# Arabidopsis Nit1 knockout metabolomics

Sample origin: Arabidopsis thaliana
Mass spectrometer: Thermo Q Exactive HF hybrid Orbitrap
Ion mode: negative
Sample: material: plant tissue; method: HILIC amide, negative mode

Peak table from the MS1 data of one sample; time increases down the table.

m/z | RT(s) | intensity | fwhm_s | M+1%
62.3989 | 201 | 6.9e5 | 14 | -
112.0275 | 201 | 5.2e5 | 7 | -
247.8923 | 201 | 3.6e5 | 13 | -
182.0451 | 201 | 3.6e5 | 8 | -
449.1860 | 205 | 1.9e6 | 7 | -
62.3876 | 207 | 3.5e5 | 3 | -
213.9162 | 207 | 1.7e6 | 5 | -
305.0699 | 207 | 3.0e5 | 3 | -
61.3950 | 208 | 2.4e6 | 13 | -
403.0852 | 208 | 2.7e6 | 5 | -
186.9051 | 208 | 1.5e6 | 6 | -
230.0127 | 208 | 6.2e5 | 5 | -
115.9195 | 208 | 3.3e5 | 2 | -
269.9065 | 208 | 8.8e5 | 2 | -
324.0571 | 208 | 5.8e5 | 3 | -
241.8916 | 208 | 4.1e5 | 5 | -
182.0451 | 209 | 5.9e5 | 4 | -
144.9224 | 209 | 3.5e5 | 3 | -
212.0746 | 211 | 7.7e5 | 3 | -
582.1834 | 211 | 3.9e5 | 7 | -
62.5876 | 212 | 2.3e6 | 3 | -
100.9323 | 212 | 4.2e5 | 20 | -
241.9106 | 213 | 2.6e6 | 5 | -
115.9195 | 214 | 6.3e5 | 3 | -
162.9128 | 214 | 4.0e5 | 8 | -
173.0083 | 214 | 1.1e6 | 2 | -
282.9023 | 215 | 1.2e6 | 2 | -
236.0047 | 215 | 1.1e6 | 4 | -
286.8969 | 215 | 3.6e5 | 7 | -
223.0356 | 216 | 4.1e5 | 5 | -
61.8529 | 216 | 3.3e6 | 5 | -
276.8679 | 216 | 7.5e5 | 7 | -
193.9099 | 217 | 3.2e5 | 5 | -
62.5880 | 217 | 1.0e6 | 5 | -
61.5790 | 217 | 7.2e5 | 15 | -
62.3989 | 218 | 7.4e5 | 12 | -
62.5872 | 218 | 2.4e6 | 10 | -
124.9829 | 219 | 3.4e6 | 34 | -
257.8938 | 219 | 8.7e5 | 5 | -
385.0890 | 219 | 6.8e5 | 4 | -
213.9162 | 220 | 2.0e6 | 5 | -
103.9190 | 220 | 1.7e6 | 7 | -
269.9066 | 220 | 1.2e6 | 5 | -
369.9226 | 220 | 1.1e6 | 3 | -
265.9122 | 220 | 1.1e6 | 4 | -
468.1303 | 220 | 1.0e6 | 3 | -
164.9371 | 220 | 9.6e5 | 5 | -
188.9034 | 220 | 7.6e5 | 2 | -
263.8915 | 220 | 4.3e5 | 5 | -
197.9058 | 220 | 1.5e6 | 3 | -
116.9274 | 220 | 1.3e6 | 4 | -
199.9014 | 220 | 8.2e5 | 4 | -
115.9195 | 220 | 7.8e5 | 2 | -
149.9122 | 220 | 7.8e5 | 2 | -
248.8938 | 220 | 6.8e5 | 4 | -
498.1409 | 220 | 3.6e5 | 3 | -
211.9005 | 221 | 3.0e6 | 3 | -
239.9035 | 221 | 1.1e6 | 7 | -
412.1827 | 221 | 7.5e5 | 3 | -
61.5900 | 221 | 4.0e5 | 2 | -
242.8988 | 221 | 3.3e5 | 3 | -
244.8968 | 221 | 2.6e5 | 4 | -
205.9136 | 222 | 3.6e6 | 3 | -
182.0451 | 222 | 2.4e6 | 3 | -
240.9018 | 222 | 2.2e6 | 6 | -
61.3954 | 222 | 2.1e6 | 10 | -
248.9325 | 222 | 1.6e6 | 3 | -
165.9071 | 222 | 1.5e6 | 3 | -
186.9052 | 222 | 1.3e6 | 5 | -
247.8922 | 222 | 7.6e5 | 6 | -
62.3876 | 222 | 5.2e5 | 9 | -
309.1014 | 222 | 3.5e6 | 1 | -
315.0724 | 222 | 3.5e6 | 1 | -
281.0703 | 222 | 1.3e6 | 1 | -
210.0074 | 222 | 1.1e6 | 1 | -
743.4874 | 223 | 9.7e5 | 1 | -
300.0211 | 223 | 8.2e5 | 14 | -
279.9430 | 223 | 3.4e5 | 3 | -
115.0025 | 223 | 1.4e6 | 2 | 7
114.0185 | 224 | 2.1e6 | 4 | 6
91.0024 | 224 | 1.4e6 | 2 | -
142.9975 | 224 | 1.2e6 | 1 | -
263.0158 | 224 | 9.9e5 | 28 | -
263.9999 | 224 | 7.4e5 | 8 | -
282.0104 | 224 | 5.3e5 | 14 | -
201.0148 | 224 | 5.1e5 | 7 | -
133.0131 | 224 | 3.8e5 | 26 | -
265.9273 | 224 | 3.4e5 | 4 | -
182.9258 | 224 | 3.1e5 | 7 | -
214.8795 | 224 | 1.5e6 | 27 | -
254.9477 | 224 | 6.0e5 | 9 | -
216.8763 | 224 | 4.3e5 | 13 | -
215.0305 | 224 | 3.1e5 | 5 | -
133.0656 | 224 | 2.7e5 | 11 | -
198.0210 | 224 | 2.6e5 | 5 | -
132.0290 | 224 | 2.5e5 | 11 | -
268.9636 | 224 | 2.3e5 | 4 | -
100.9324 | 225 | 1.5e6 | 3 | -
91.0024 | 225 | 1.7e6 | 2 | -
129.0182 | 225 | 1.7e6 | 3 | -
